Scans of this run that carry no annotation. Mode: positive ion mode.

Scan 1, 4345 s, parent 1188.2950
636.700  100, 608.669  25, 580.638  23, 552.606  97, 534.597  2, 352.395  2, 296.330  6

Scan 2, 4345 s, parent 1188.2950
637.613  5, 636.804  100, 608.778  23, 580.722  20, 553.538  2, 552.693  72

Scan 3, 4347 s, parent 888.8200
872.015  53, 871.066  71, 870.257  15, 857.132  3, 855.199  3, 854.068  13, 853.083  8, 836.319  4, 832.974  34, 831.974  24, 831.077  5, 830.002  3, 828.976  9, 645.852  3, 632.942  2, 631.828  11, 620.734  3, 617.743  5, 615.780  4, 606.669  13, 605.639  95, 604.626  100, 603.588  47, 591.690  5, 589.742  23, 588.869  3, 583.704  3, 575.567  5, 566.743  3, 565.695  4, 564.662  7, 563.719  5, 561.791  3, 552.613  3, 537.720  3, 535.572  4

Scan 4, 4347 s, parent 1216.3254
636.700  72, 618.688  6, 608.668  100, 590.658  6, 580.638  67, 562.628  4, 356.389  3, 352.392  17, 324.361  11, 296.330  13

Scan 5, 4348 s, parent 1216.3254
636.795  79, 608.762  100, 580.735  62

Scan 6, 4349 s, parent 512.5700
358.394  100, 357.391  97, 356.388  22, 340.386  4, 339.382  4

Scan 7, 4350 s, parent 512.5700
359.011  6, 358.400  100, 357.428  93

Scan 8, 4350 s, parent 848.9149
831.922  34, 831.046  15, 830.379  2, 814.000  10, 796.009  2, 793.846  4, 605.711  3, 603.653  24, 579.661  4, 577.590  86, 575.646  60, 551.611  15, 550.637  2, 549.611  100, 547.653  5, 523.611  3

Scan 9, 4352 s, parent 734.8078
717.921  100, 717.306  54, 716.138  6, 356.442  11, 300.361  4, 211.228  2, 197.216  2, 184.108  5, 181.186  3, 169.159  2, 153.128  2

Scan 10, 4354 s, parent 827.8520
811.008  6, 809.985  100, 809.019  4, 797.942  3, 795.937  3, 791.965  11, 786.060  3, 782.011  5, 772.003  5, 769.879  12, 757.971  4, 754.011  3, 751.960  3, 729.932  3, 712.002  2, 701.780  4, 645.710  3, 617.688  2, 589.766  2, 575.495  11, 547.703  2, 533.723  2, 505.617  3, 491.581  3, 449.489  3, 435.453  3, 407.431  3, 379.378  3, 351.392  2, 337.407  3, 323.281  3, 309.313  3, 295.215  4, 281.285  3, 267.251  3, 253.195  3

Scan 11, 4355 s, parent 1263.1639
1247.219  34, 1246.434  79, 1220.691  10, 1217.501  21, 1207.743  26, 1205.299  18, 1204.593  18, 1172.241  12, 1164.193  10, 1110.054  12, 1060.389  14, 1012.610  21, 1010.754  14, 1010.068  30, 994.134  9, 966.308  18, 926.143  15, 925.074  13, 785.851  11, 767.714  10, 729.798  11, 727.946  8, 703.967  21, 702.693  18, 686.621  6, 681.826  22, 680.767  71, 679.799  6, 655.641  7, 653.860  100, 652.935  87, 582.774  10, 561.685  6, 475.578  11, 474.303  8, 417.699  18

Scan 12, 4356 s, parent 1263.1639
1246.458  15, 1245.426  73, 1235.463  17, 1231.355  6, 1226.277  10, 1217.610  13, 1205.363  20, 1202.352  25, 1189.469  8, 1187.287  8, 1137.358  12, 1108.018  37, 1103.372  8, 1101.121  8, 1011.532  7, 1009.255  25, 954.077  9, 925.280  17, 896.115  14, 894.867  14, 893.860  17, 876.839  13, 845.953  11, 840.137  7, 831.050  6, 726.827  17, 704.590  10, 703.612  15, 702.755  20, 698.741  14, 680.712  49, 678.673  19, 676.648  12, 660.567  9, 652.680  100, 639.779  16

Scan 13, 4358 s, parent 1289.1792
1273.544  42, 1272.462  100, 1261.821  33, 1254.396  16, 1232.253  22, 1173.366  10, 1164.237  28, 1142.641  21, 1135.985  20, 1120.567  31, 1069.477  14, 1034.402  12, 1016.221  21, 1007.867  25, 992.380  14, 952.138  19, 944.065  27, 883.953  15, 741.940  16, 730.954  20, 727.887  16, 709.772  9, 703.679  61, 702.782  24, 687.533  17, 680.648  34, 661.448  7, 638.762  17, 604.750  15, 598.802  35, 588.761  20, 582.954  21, 576.566  31, 492.254  18, 402.298  11, 392.376  10

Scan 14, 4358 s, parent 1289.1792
1271.397  100, 1215.399  19, 1173.346  21, 1156.534  10, 1149.361  16, 1141.392  12, 1112.641  9, 1099.171  8, 1019.064  14, 983.067  8, 965.101  12, 949.167  10, 740.706  11, 727.808  14, 708.781  25, 702.756  39, 701.915  10, 700.694  11, 698.888  11, 686.864  31, 685.049  52, 682.710  15, 680.834  65, 679.017  20, 662.940  9, 652.829  14, 651.793  11, 630.745  11, 603.452  10, 592.684  14, 587.788  30, 577.785  12, 531.729  11, 411.224  8, 392.381  7, 303.256  9

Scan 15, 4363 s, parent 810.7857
792.838  15, 767.595  8, 620.672  8, 578.311  8, 517.446  25, 410.346  7, 306.240  8, 297.039  7, 203.146  9, 202.130  15, 201.127  13, 184.073  100, 181.799  7, 151.075  14, 149.096  19, 135.080  23, 123.116  12

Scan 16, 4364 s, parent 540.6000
452.512  13, 429.869  5, 410.462  13, 409.460  12, 381.981  5, 340.384  63, 339.380  72, 338.378  23, 329.362  8, 319.930  4, 302.332  52, 301.329  100, 300.325  46, 296.205  5, 274.824  5, 120.979  5

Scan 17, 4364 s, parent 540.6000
523.491  33, 522.656  45, 521.736  14, 508.681  8, 506.948  7, 496.787  13, 495.670  6, 493.758  12, 481.279  4, 471.004  4, 453.551  4, 450.965  15, 428.679  5, 427.660  11, 409.020  22, 385.472  15, 341.256  7, 340.407  100, 327.343  5

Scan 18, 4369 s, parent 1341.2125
1324.362  5, 1282.529  2, 1210.330  2, 794.038  2, 791.989  3, 791.039  100, 783.809  3, 781.864  14, 781.000  3, 766.979  3, 765.883  25, 764.757  19, 762.992  2, 739.893  10, 738.859  16, 737.741  19, 736.809  5, 735.127  2, 707.002  10, 679.012  2, 650.940  3, 636.870  3, 552.797  5

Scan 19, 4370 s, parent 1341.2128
1297.072  10, 1269.805  5, 1268.400  10, 1224.525  7, 792.894  9, 764.666  79, 738.640  62, 737.638  100, 736.635  55, 624.010  5, 428.285  5, 415.942  4, 360.236  5, 331.119  5, 281.059  5, 131.097  6, 106.907  6, 95.942  5

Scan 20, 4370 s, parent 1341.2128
1323.505  11, 1322.329  2, 1295.404  2, 1285.377  2, 1281.107  6, 1003.452  3, 1002.083  4, 792.863  8, 780.929  9, 780.292  5, 766.744  8, 765.680  6, 764.837  100, 763.809  3, 762.818  2, 754.790  11, 753.843  4, 744.811  2, 739.814  5, 738.736  70, 737.737  84, 736.754  62, 732.907  2, 730.599  3, 712.849  3, 711.644  2, 709.694  7, 704.853  4, 681.848  3, 640.786  3, 639.863  3

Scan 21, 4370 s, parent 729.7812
712.785  7, 711.891  100, 711.025  13, 703.010  13, 673.828  10, 671.793  6, 659.840  10, 645.833  12, 631.807  9, 617.855  8, 603.735  11, 589.829  11, 585.774  4, 575.778  12, 574.717  5, 561.700  10, 547.647  11, 533.659  11, 519.623  12, 491.663  6, 463.558  11, 435.515  8, 432.525  9, 407.473  5, 391.342  14, 390.346  14, 379.422  7, 365.424  8, 351.387  7, 340.333  4, 337.418  6, 281.316  4, 267.290  4, 193.236  5, 179.229  4, 165.141  5

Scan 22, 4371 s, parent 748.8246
748.823  100, 731.823  20, 526.949  4, 509.756  3, 509.727  3, 468.714  4, 387.307  3, 371.370  4, 357.391  14, 356.387  14, 355.757  4, 328.352  7, 315.070  5, 301.329  37, 300.325  67, 297.335  8, 296.331  17, 282.315  6, 275.980  3, 273.297  26, 272.294  64, 269.303  5, 268.299  15, 264.137  4, 245.266  4, 244.263  23, 240.268  4, 224.933  4, 216.231  6, 184.073  22, 171.806  3, 157.800  3, 131.164  4, 95.085  5

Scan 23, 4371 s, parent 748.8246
732.972  78, 731.931  100, 731.042  69, 714.908  5, 693.898  7, 679.875  4, 652.856  8, 633.805  5, 525.595  5, 380.386  5, 356.419  26, 300.311  58, 282.327  7, 273.285  22, 272.338  49, 245.299  5, 226.276  4, 203.165  5

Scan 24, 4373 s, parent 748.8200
731.898  71, 730.933  100, 713.881  5, 632.906  5, 566.788  5, 564.834  4, 370.447  11, 356.399  44, 328.353  10, 300.337  64, 296.301  11, 272.306  41, 268.282  7

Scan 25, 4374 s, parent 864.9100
847.964  48, 847.003  100, 846.142  21, 830.094  19, 829.095  10, 812.141  18, 809.940  17, 808.976  17, 808.136  9, 807.067  15, 804.794  10, 802.139  10, 800.088  18, 793.004  8, 782.060  8, 679.614  6, 612.700  6, 608.693  12, 605.602  15, 596.852  9, 594.654  9, 593.720  17, 591.735  67, 590.683  7, 579.682  23, 577.701  45, 569.149  6, 565.638  70, 564.876  16, 563.642  36, 551.648  11, 540.010  7, 538.751  10, 537.403  6, 232.200  6, 191.199  9

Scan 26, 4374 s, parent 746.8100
746.809  100, 729.782  4, 728.764  2, 605.547  2, 564.641  6, 340.356  5, 326.339  2, 284.294  3, 184.073  87, 123.116  3, 111.117  2, 109.101  3, 97.101  2

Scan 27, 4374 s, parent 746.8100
729.942  83, 728.899  95, 719.314  2, 718.232  4, 717.013  3, 716.253  5, 714.977  4, 711.993  11, 710.928  8, 704.816  3, 702.903  3, 700.943  2, 690.879  5, 689.978  3, 688.910  6, 687.813  3, 686.887  3, 673.717  2, 648.867  7, 646.864  3, 620.809  3, 606.461  4, 605.759  66, 578.820  2, 577.807  2, 565.840  3, 564.788  100, 562.741  2, 550.759  4, 547.338  2, 519.754  2, 506.698  5, 408.502  3, 338.369  4, 184.963  3, 184.063  34

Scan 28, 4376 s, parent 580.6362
563.752  40, 562.751  100, 492.728  5, 324.398  16, 300.329  21, 296.348  15, 284.333  18, 283.341  4, 282.334  12, 268.289  6, 254.293  7, 216.227  6

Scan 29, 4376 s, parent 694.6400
675.756  15, 618.301  3, 596.606  6, 573.878  3, 497.663  2, 422.967  3, 358.393  12, 357.391  89, 356.388  100, 354.400  3, 353.396  26, 352.392  23, 339.381  17, 338.375  16, 284.331  8, 282.315  19, 132.965  3, 100.860  3

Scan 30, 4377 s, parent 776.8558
776.858  100, 758.847  3, 534.599  1, 520.578  2, 464.519  1, 370.369  3, 356.387  7, 352.361  1, 338.377  1, 314.305  1, 300.325  6, 282.315  1, 184.073  40, 111.117  1, 109.101  1, 97.101  2, 95.085  1

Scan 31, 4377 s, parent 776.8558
759.969  100, 759.151  52, 758.136  12, 746.936  2, 741.993  3, 733.009  3, 720.933  6, 716.918  2, 650.882  2, 520.684  2, 508.721  4, 370.374  16, 195.144  2

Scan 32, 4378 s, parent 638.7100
620.963  18, 619.944  100

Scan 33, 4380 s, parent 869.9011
853.067  8, 852.065  100, 851.286  9, 838.097  3, 834.028  11, 828.121  4, 824.061  5, 814.056  6, 811.943  11, 810.063  4, 800.088  3, 796.062  3, 793.910  4, 785.922  4, 772.038  3, 743.993  4, 729.897  3, 687.904  3, 673.888  3, 659.677  3, 631.875  4, 617.864  3, 575.855  3, 561.702  3, 547.617  3, 533.654  3, 491.688  3, 449.525  4, 421.451  3, 407.451  3, 393.416  4, 365.357  3, 337.376  4, 323.393  3, 309.181  4, 267.214  3

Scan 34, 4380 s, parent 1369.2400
1298.800  9, 1269.805  5, 1259.141  4, 1162.993  4, 793.707  5, 792.680  4, 766.672  53, 765.667  100, 764.666  48, 748.400  3, 748.261  4, 737.132  4, 727.082  3, 672.693  3, 612.054  3, 580.595  4, 547.710  3, 506.529  4, 497.805  4, 474.685  4, 446.216  4, 373.349  4, 334.059  3, 334.029  3, 185.076  3, 174.135  4, 124.915  3, 110.152  4, 100.057  3

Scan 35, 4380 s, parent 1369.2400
1351.536  7, 1350.777  3, 1325.633  2, 1309.584  5, 857.073  2, 836.800  2, 822.968  2, 808.906  8, 806.842  3, 794.897  6, 793.935  8, 792.962  11, 782.909  5, 781.884  3, 767.571  3, 766.842  53, 765.860  100, 764.783  41, 740.899  3, 739.952  2, 737.911  2, 664.881  2

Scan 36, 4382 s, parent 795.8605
664.730  100, 646.720  6, 352.393  13, 132.138  16

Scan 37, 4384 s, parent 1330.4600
666.738  50, 665.734  100, 664.730  51, 647.725  2, 353.395  3, 352.392  4

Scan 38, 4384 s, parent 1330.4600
666.863  47, 665.898  100, 664.927  53

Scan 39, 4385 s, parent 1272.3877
665.734  100, 664.730  91, 647.722  3, 637.703  37, 636.700  39, 609.672  86, 608.668  93, 353.395  3, 352.391  7

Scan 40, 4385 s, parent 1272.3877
666.466  5, 665.853  100, 664.858  95, 637.838  35, 636.850  34, 609.809  74, 608.811  85

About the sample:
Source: Homo sapiens
Acquired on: LTQ Orbitrap Velos
Preparation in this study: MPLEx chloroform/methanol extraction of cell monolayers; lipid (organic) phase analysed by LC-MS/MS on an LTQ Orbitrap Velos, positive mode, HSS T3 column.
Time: 0 h
Treatment: mock infection
Material: primary human airway epithelial cells
Method: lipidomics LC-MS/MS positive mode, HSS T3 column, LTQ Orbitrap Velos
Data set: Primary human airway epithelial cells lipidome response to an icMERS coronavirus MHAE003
